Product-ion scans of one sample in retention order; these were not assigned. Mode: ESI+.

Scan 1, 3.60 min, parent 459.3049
strong (>30%): 129.8636 133.0896 134.0823 135.0942 186.8763 188.0887 191.0690 204.0725 206.9644 221.1367 224.0717 265.1085 273.0134 290.0964 343.0458 400.0583 403.2313 408.1484 411.0147 414.1991 436.2142 437.2146

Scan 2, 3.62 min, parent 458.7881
strong (>30%): 133.0814 177.1118 221.1330
medium (5-30%): 102.0697 131.0697 136.0986 144.0815 179.1323 188.0979 193.0562 211.1248 216.0424 217.0964 217.1144 222.1370 252.0495 287.1810 328.1789 330.1131 336.0526 391.1640 396.0432

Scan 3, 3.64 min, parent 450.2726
strong (>30%): 133.0885 177.1049
medium (5-30%): 102.0568 108.9699 113.0582 115.0794 124.0787 131.0724 133.0621 134.0587 134.0850 175.0293 204.8340 279.9797 287.1302 302.0945 323.2289 329.1667 341.2406 348.9206 409.1862 447.7198

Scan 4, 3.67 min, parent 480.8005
strong (>30%): 133.0812 177.1111 221.1349
medium (5-30%): 102.0690 115.0743 124.0794 131.0793 134.0852 135.1028 144.0730 159.1107 175.0976 177.0767 179.1142 197.0999 199.1276 250.9364 262.1232 305.2401 327.2074 375.2008 391.1956

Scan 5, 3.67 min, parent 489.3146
strong (>30%): 133.0858 177.1091
medium (5-30%): 102.0713 111.0628 144.0788 144.0922 145.0150 155.0957 161.1308 188.1159 210.1217 221.1464 233.0552 240.0992 244.7829 262.1215 283.1763 284.1714 349.1820 395.2570 446.9241 469.2755

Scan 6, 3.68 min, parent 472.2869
strong (>30%): 133.0870
medium (5-30%): 102.0647 109.1038 124.0762 130.0574 131.0685 134.0952 136.0717 144.0580 152.0668 177.0982 177.1169 178.1256 185.0525 205.0740 205.1363 268.9687 283.1417 304.1777 428.0564 456.2291 472.2819

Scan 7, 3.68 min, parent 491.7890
strong (>30%): 133.0850 144.0766 177.1114 178.1136 221.1387 469.2398
medium (5-30%): 117.0733 134.0898 146.0926 218.1011 222.1390 223.1475 283.1797 309.1894 327.0245 331.1642 331.1869 365.1480 419.2165 472.2698

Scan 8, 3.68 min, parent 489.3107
strong (>30%): 133.0837 144.0765 177.0996 177.1172
medium (5-30%): 162.9999 166.0883 195.1088 221.1425 256.9219 265.1695 269.0084 327.1685 330.1841 331.1853 343.0911 349.8349 397.0243 437.2593 463.1948 469.2143 477.1202 487.2922

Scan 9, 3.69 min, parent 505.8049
strong (>30%): 121.9605 133.0831 155.0926 166.0815 177.1092 403.4648 429.0128
medium (5-30%): 134.0930 161.1196 175.0988 194.0608 221.1199 224.0755 283.1607 305.1331 305.1616 324.8391 371.2468 376.0625 431.0133 458.2216 480.7131

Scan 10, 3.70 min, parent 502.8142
strong (>30%): 133.0837 177.1127
medium (5-30%): 102.0687 115.0755 125.0706 134.0927 144.0755 146.0888 155.0894 159.1030 168.1080 175.0954 177.0795 188.1056 190.1291 218.1167 221.1393 233.1344 283.1697 309.1768 373.0115 452.1922

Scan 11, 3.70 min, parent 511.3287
strong (>30%): 133.0844 177.1096
medium (5-30%): 124.0782 131.0682 144.0849 146.0902 155.1009 166.0973 218.0998 221.1375 232.1174 233.0819 244.1611 253.0959 261.1309 283.1751 287.1794 309.1874 328.1687 328.6674 378.8986 491.2550

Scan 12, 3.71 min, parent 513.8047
strong (>30%): 133.0832 177.1126
medium (5-30%): 102.0650 113.0594 133.1092 134.0914 144.0727 146.0927 166.0943 175.0971 178.1146 179.1221 188.0975 221.1440 240.1146 283.1732 284.1277 307.1868 350.1711 463.2481 491.2470 502.2973

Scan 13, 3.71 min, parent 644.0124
strong (>30%): 601.9460 602.0267
medium (5-30%): 124.0735 170.0184 196.0745 214.9876 227.1765 227.9239 253.1285 513.8965 536.0525 561.9441 601.8013 601.9786 602.0695 603.0226 604.0579 605.3107 621.0151 622.0453 639.9685 641.3745

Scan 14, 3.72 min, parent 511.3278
strong (>30%): 133.0833 177.1070
medium (5-30%): 102.0711 124.0775 146.0911 166.0846 175.0974 218.1036 221.1396 232.1308 249.1497 265.1672 283.1657 287.1537 304.1628 309.1984 319.9759 391.1877 435.2116 448.2563 491.2674 491.7862

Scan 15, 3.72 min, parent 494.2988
strong (>30%): 133.0843
medium (5-30%): 102.0662 117.0886 124.0747 146.0922 159.0986 175.1008 177.1085 193.8856 198.0298 224.2524 341.2421 357.8949 378.0155 390.1727 401.0401 401.9606 404.0771 442.1766 491.7585
weak (<5%): 118.1005 451.1832

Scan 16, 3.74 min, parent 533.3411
strong (>30%): 133.0808 177.1063
medium (5-30%): 117.0857 122.0590 131.0637 144.0780 146.0838 147.0899 155.0835 168.0962 199.1235 210.0915 221.1267 222.1421 266.1632 309.1840 347.1617 437.2274 445.6700 513.2900 524.2781 525.2617

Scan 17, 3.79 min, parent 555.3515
strong (>30%): 133.0879 177.1105 221.1405
medium (5-30%): 113.0580 131.0697 134.0907 144.0800 155.0958 166.0882 167.9932 178.1132 188.1018 201.1104 210.1057 222.1470 243.1504 302.0124 328.6568 331.1752 410.0634 455.9766 527.3073

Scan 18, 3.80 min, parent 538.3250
strong (>30%): 102.0630 133.0858 146.0869 177.1103
medium (5-30%): 119.0750 124.0793 134.0890 159.0903 168.1055 178.1363 205.0698 221.1381 292.0666 310.1247 311.0586 325.9708 354.0941 406.8368 442.1934 457.8832 479.8701 535.2963

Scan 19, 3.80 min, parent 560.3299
strong (>30%): 133.0855 177.1117
medium (5-30%): 102.0676 117.0870 124.0759 131.0687 134.0881 144.0745 157.0821 166.0874 175.0952 181.0264 221.1323 265.1313 287.1536 390.8908 392.9108 406.9278 408.9056 557.3005 557.8220 558.2814

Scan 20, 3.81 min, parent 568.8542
strong (>30%): 133.0866 177.1112
medium (5-30%): 102.0662 113.0579 124.0796 131.0699 133.9293 134.0896 144.0771 155.0993 175.0989 188.1015 199.1131 221.1327 239.1441 243.1472 265.1688 485.2981 507.5417 530.9312 559.8145
weak (<5%): 178.1174

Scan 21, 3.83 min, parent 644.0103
strong (>30%): 602.0266 644.0013
medium (5-30%): 154.9392 167.9406 186.9591 191.1213 225.0772 250.0150 259.0713 326.1374 338.9842 371.9630 377.0402 388.0682 508.2924 537.9851 562.0131 582.8403 583.0317 601.8110 601.9550 639.9619

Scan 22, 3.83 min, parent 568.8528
strong (>30%): 133.0860 177.1086
medium (5-30%): 102.0935 124.0786 134.0870 155.0928 164.1017 172.8590 205.1523 221.1377 231.0023 239.1485 263.1271 265.1620 272.1519 294.1475 305.1346 387.2441 391.0849 396.0210 457.5242 533.3237

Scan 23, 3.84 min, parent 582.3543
strong (>30%): 102.0676 133.0868 177.1138
medium (5-30%): 124.0763 146.0948 155.1060 221.1351 579.3065
weak (<5%): 103.0706 131.0796 134.0882 135.0995 142.0928 166.0913 178.1163 219.1214 243.1475 265.1691 327.0636 415.2445 558.0228 579.8180

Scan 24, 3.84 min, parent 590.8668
strong (>30%): 133.0833 177.1120
medium (5-30%): 117.0883 124.0729 131.0706 134.0851 144.0681 155.0974 166.0907 175.0891 221.1372 222.1334 265.1588 471.5289
weak (<5%): 159.0938 219.1145 355.2303 419.2368 488.2191 523.2683 567.3146 589.3214

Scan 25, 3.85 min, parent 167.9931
strong (>30%): 124.0216 135.0123 136.0203 167.9903
medium (5-30%): 107.0402 107.9954 109.0078 110.0669 134.0039 137.0270 140.9874 143.9780 162.0098

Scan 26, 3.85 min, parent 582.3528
strong (>30%): 133.0848 177.1142
medium (5-30%): 102.0668 124.0802 124.9910 131.0707 146.0964 155.0942 168.1018 177.0832 219.1238 231.0322 245.1005 285.1325 306.9357 309.2009 329.2165 333.8976 348.8199 557.9908 558.0259 579.3299

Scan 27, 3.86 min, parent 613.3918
strong (>30%): 133.0853 177.1115
medium (5-30%): 102.0692 117.0976 118.0949 133.1237 134.0902 144.0747 146.0939 166.0991 175.0884 178.1140 179.1218 199.1278 205.1363 219.1164 221.1376 234.1554 265.1607 283.1559 306.1568 437.2335

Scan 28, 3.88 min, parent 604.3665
strong (>30%): 124.0796 133.0849 177.1087
medium (5-30%): 102.0710 117.0908 131.0701 134.0903 136.0741 144.0802 146.0941 147.0867 155.0931 168.1111 175.0896 196.1390 221.1314 247.8990 264.1340 265.1678 371.2391 552.5493 559.8120

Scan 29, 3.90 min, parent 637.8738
strong (>30%): 133.0864 144.0790 177.1131 602.0272
medium (5-30%): 102.0751 115.0751 117.0952 118.0974 124.0799 133.0607 134.0957 155.1018 199.1305 221.1404 261.7766 309.1944 397.2679 398.2359 437.2395 567.2964 616.3901 630.9680

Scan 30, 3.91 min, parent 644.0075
strong (>30%): 133.0846 177.1116 602.0304 644.0107
medium (5-30%): 102.0655 124.0706 144.0741 166.0888 175.0954 179.1180 188.0986 221.1469 259.0932 284.0709 309.2082 331.9336 348.9811 393.9650 419.2278 582.0208 603.0204 603.0604

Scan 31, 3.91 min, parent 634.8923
strong (>30%): 133.0847 177.1135 221.1358
medium (5-30%): 111.0692 116.9211 124.0830 131.0687 134.0898 144.0745 146.0966 155.1019 166.0967 168.1074 178.1163 193.1197 210.1230 243.1529 309.1900 327.2156 329.1909 393.1551 432.0701

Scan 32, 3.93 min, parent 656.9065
strong (>30%): 133.0846 177.1116
medium (5-30%): 113.0564 124.0771 125.0815 131.0656 134.0847 144.0754 155.0943 166.0941 175.0903 188.1047 199.1247 220.1196 221.1384 222.1489 265.1648 283.1620 326.2090 375.1930 483.0080 507.2984

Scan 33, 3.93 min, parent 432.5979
strong (>30%): 133.0855
medium (5-30%): 102.0601 102.0735 113.0597 124.0693 134.0810 151.0838 166.0799 175.1056 177.1290 197.0058 199.0879 221.1306 235.0515 239.1385 265.0247 269.1609 275.0837 321.1365 328.1597 333.2000 354.2110

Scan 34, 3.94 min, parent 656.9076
strong (>30%): 133.0856 177.1074
medium (5-30%): 113.0558 124.0862 131.0686 143.0703 144.0845 146.0827 146.0993 155.0937 164.1130 221.1336 223.1494 239.1462 265.1580 309.1912 340.8878 354.2141 370.8247 544.9885 584.8983 594.9483

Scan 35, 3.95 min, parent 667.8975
strong (>30%): 622.0286
medium (5-30%): 133.0836 177.1107 623.0260
weak (<5%): 131.0691 221.1459

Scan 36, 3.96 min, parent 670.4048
strong (>30%): 133.0860 622.0111 623.0224
medium (5-30%): 102.0689 117.0986 124.0538 124.0816 134.0842 146.0882 155.0956 168.1096 175.0957 177.1080 178.1191 221.1280 283.1701 309.1777 540.0140 622.1484 622.9246 624.0453
weak (<5%): 221.0984

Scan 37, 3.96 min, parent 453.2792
strong (>30%): 133.0852 177.1117
medium (5-30%): 111.0718 124.0801 139.0495 155.1001 182.1528 210.1170 217.0938 221.1418 283.1760 305.1548 307.1375 335.1417 337.1011 341.2591 359.2501 375.2070 393.1977 419.2241 419.2721 437.2271

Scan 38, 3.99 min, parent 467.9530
strong (>30%): 102.0625 117.0887 133.0842 177.1110
medium (5-30%): 111.0711 125.0792 142.0852 144.0722 146.0936 152.8890 155.0934 160.0470 174.0622 178.1243 196.0805 221.1320 239.1482 240.0964 287.1537 327.1985 417.2219 437.2332

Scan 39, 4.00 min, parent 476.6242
strong (>30%): 133.0856 177.1119
medium (5-30%): 101.0632 102.0676 115.0720 117.0888 124.0836 130.0518 134.0882 135.0853 140.0750 146.1017 199.0859 201.0114 218.0983 223.1561 310.8699 328.1662 344.1002 352.0359 369.1885 464.5537

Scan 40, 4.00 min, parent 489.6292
strong (>30%): 133.0829 177.1159 262.1314
medium (5-30%): 102.0709 111.0809 117.0526 134.0874 146.0873 188.1057 210.1171 221.1487 240.1037 284.1471 287.1461 288.1279 292.1293 309.1978 437.2422 460.2935 468.2706 481.2657 481.2903

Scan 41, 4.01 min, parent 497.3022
strong (>30%): 133.0862 177.1188
medium (5-30%): 124.0835 131.0298 131.0672 137.0648 144.0795 152.0613 166.0935 168.1152 175.0566 210.1219 221.1127 221.1445 266.1617 285.2072 287.1352 349.1826 425.1711 463.2416 480.2526

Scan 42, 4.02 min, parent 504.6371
strong (>30%): 133.0880 177.1140 264.0296
medium (5-30%): 111.0760 124.0806 131.0732 137.0621 144.0731 154.0715 168.1107 174.0799 178.1141 182.0560 221.1426 233.0788 283.1684 328.2241 349.1891 391.1978 419.2328 437.2446 481.2633

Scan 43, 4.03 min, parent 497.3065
strong (>30%): 133.0842
medium (5-30%): 102.0677 124.0819 125.0776 144.0770 145.0667 167.0736 174.0770 175.0997 177.1127 190.1068 210.1042 212.1242 221.1384 265.1698 349.1927 375.1783 393.2407 437.2243 437.2524 481.2606 490.2473

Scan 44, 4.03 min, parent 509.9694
strong (>30%): 133.0869 155.1038 168.1110 177.1131 210.1225 221.1436 265.1529
medium (5-30%): 144.0531 144.0762 166.0875 178.1161 188.0998 189.0351 217.0904 287.0405 305.1512 349.1945 437.2349

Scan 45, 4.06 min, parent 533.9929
strong (>30%): 133.0863 177.1099
medium (5-30%): 124.0806 137.0623 144.0750 146.0862 166.0987 189.0560 221.1356 254.1507 283.1692 309.2088 350.2712 437.2411 479.2352 525.3047
weak (<5%): 134.0815 249.1337 266.1727 304.1433 326.8141 349.1636

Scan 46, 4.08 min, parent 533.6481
strong (>30%): 124.0874 133.0869 177.1189
medium (5-30%): 102.0699 117.0942 124.0646 133.0618 134.0930 155.0996 168.1044 175.0918 179.1117 221.1425 239.1671 281.1352 283.1728 314.1432 346.1776 466.7014 511.6118 518.6010 525.2764

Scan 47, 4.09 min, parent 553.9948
strong (>30%): 133.0859 177.1100
medium (5-30%): 102.0642 113.0617 124.0813 131.0687 134.0853 144.0736 146.0948 164.1066 166.0847 168.1046 175.0990 188.1016 190.1156 199.0977 199.1218 221.1348 283.1694 309.2023 393.2107 481.2670

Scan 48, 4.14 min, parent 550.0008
strong (>30%): 133.0838 177.1143
medium (5-30%): 134.0891 144.0714 181.0452 196.0811 198.0466 198.0708 199.1232 210.1107 240.1302 261.9800 265.1413 268.1310 269.8752 272.2135 309.9747 407.0429 409.9050 412.1564 431.6956 491.3477

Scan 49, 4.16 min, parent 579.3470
strong (>30%): 133.0865 177.1157
medium (5-30%): 102.0694 111.0726 117.0885 124.0837 131.0704 134.0937 144.0782 146.0975 152.0515 159.0954 175.0943 212.1297 283.1751 331.1638 376.7037 417.8618 420.2339 460.3242 536.2741 559.8143

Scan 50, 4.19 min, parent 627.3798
strong (>30%): 133.0847 177.1115 624.0305
medium (5-30%): 117.0898 131.0646 134.0877 155.0953 221.1383 265.1610 283.1720 349.1820 622.0299 625.0319
weak (<5%): 144.0718 154.0494 175.0896 178.1161 210.1074 219.1185 309.1873 525.2744 613.3341

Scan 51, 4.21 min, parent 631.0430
strong (>30%): 124.0775 133.0874 144.0794 146.0992 177.1178 199.1267 221.1478 284.1453
medium (5-30%): 102.0647 155.1009 171.0644 180.0891 193.1114 201.1047 210.1140 283.1677 471.1918 481.2952 504.9969 534.7585 616.9993 628.6964

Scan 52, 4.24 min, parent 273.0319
strong (>30%): 144.0417
medium (5-30%): 111.9839 116.0483 129.9952 145.0440
weak (<5%): 134.0593 143.9828 231.1552

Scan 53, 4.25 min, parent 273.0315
strong (>30%): 144.0423
medium (5-30%): 111.9677 111.9862 116.0530 145.0520 167.9936
weak (<5%): 106.0643 117.0538 121.0388 129.9949 133.0620 146.1884 155.0775 158.9362 169.9857 202.9948 219.0066 246.0912 246.9416 254.9946

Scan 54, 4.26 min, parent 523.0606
strong (>30%): 133.0872 177.1120
medium (5-30%): 102.0700 117.0750 122.0555 124.0786 130.0401 133.1413 134.0921 137.0662 144.0817 157.0915 166.0842 168.1160 175.0853 175.1040 196.0827 284.1565 309.1811 327.2180 513.2977 521.5297

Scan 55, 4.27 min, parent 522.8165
strong (>30%): 102.0658 133.0850
medium (5-30%): 111.0704 115.0712 117.0883 121.0281 124.0800 130.0493 134.0852 142.0899 144.0774 161.0176 175.1085 177.1041 178.1087 188.1011 221.1302 239.1496 265.1590 393.2141 409.8792 419.2185

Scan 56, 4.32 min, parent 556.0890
strong (>30%): 133.0807 133.1082 177.1154
medium (5-30%): 102.0731 103.0780 115.0836 124.0934 131.0636 134.0891 155.0921 175.0880 177.0871 188.1081 193.0547 196.0863 216.0422 219.1218 221.1364 239.1597 265.1075 293.1364 542.5118

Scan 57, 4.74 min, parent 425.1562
strong (>30%): 425.1562
medium (5-30%): 105.0697 112.1113 119.0178 121.0633 133.0860 174.9944 229.0515 235.0878 244.0919 250.8450 259.1157 266.1074 288.1857 290.1285 295.1947 304.1153 313.2056 319.1464 339.2210 383.2125 385.2430

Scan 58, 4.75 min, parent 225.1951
strong (>30%): 143.1137 225.1990
medium (5-30%): 100.1127 168.0004
weak (<5%): 95.0791 101.1002 117.0100 121.0583 139.0683 144.1173 148.0139 150.0566 166.9777 182.0083 207.0210 209.0105

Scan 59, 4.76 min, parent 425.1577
strong (>30%): 135.0326 150.9967 167.9883 216.0576 220.0306 224.1084 247.1648 273.0016 282.2333 303.1941 306.1039 310.0024 310.0674 311.1212 324.1735 352.8268 363.0548 369.7617 407.2200 421.1456 423.2983
medium (5-30%): 192.0613

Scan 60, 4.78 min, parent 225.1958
strong (>30%): 143.1162
medium (5-30%): 100.1135 144.1185
weak (<5%): 101.1158 117.0691 120.9985 125.0332 129.0694 178.0800 190.9885

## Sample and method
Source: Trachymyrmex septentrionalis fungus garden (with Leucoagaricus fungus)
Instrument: maXis
Extract: dichloromethane-methanol 2:1
Material: fungus garden
Latitude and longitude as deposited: 34.39 N, 79.00 W
Setting: North Carolina (colony collection site)
Health: healthy
Method: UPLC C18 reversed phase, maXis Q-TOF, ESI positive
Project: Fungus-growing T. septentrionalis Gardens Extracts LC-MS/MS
